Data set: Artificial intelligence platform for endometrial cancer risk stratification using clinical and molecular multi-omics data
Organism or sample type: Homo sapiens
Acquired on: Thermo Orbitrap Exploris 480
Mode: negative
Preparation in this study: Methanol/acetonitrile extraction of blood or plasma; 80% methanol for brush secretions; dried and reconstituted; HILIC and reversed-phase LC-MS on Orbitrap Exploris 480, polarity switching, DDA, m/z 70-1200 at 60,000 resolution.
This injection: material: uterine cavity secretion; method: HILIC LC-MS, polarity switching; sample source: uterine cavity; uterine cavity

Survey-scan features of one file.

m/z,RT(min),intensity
710.480,6.91,8.3e5
510.025,6.91,8.3e5
868.925,6.91,6.3e5
225.024,6.91,5.6e5
255.096,6.91,5.3e5
159.077,6.91,4.2e5
837.978,6.91,4.1e5
639.956,6.91,3.8e5
592.028,6.91,3.7e5
264.047,6.91,3.6e5
221.012,6.91,3.6e5
816.444,6.91,3.1e5
1126.914,6.91,2.8e5
426.961,6.91,2.6e5
803.962,6.92,1.4e6
460.058,6.92,6.3e5
857.445,6.92,6.0e5
1044.913,6.92,6.0e5
586.974,6.92,5.5e5
517.177,6.92,4.7e5
182.043,6.92,4.4e5
131.035,6.92,3.8e5
879.893,6.92,3.3e5
770.981,6.92,3.2e5
532.983,6.93,8.2e5
542.061,6.93,6.0e5
909.926,6.93,6.0e5
688.974,6.93,6.0e5
140.993,6.93,3.7e5
786.921,6.93,3.3e5
624.064,6.93,3.0e5
494.995,6.93,2.7e5
336.037,6.93,2.6e5
417.038,6.94,8.3e5
774.941,6.94,6.3e5
991.929,6.94,6.2e5
782.958,6.94,4.9e5
141.030,6.94,4.7e5
450.980,6.94,4.6e5
939.450,6.94,3.9e5
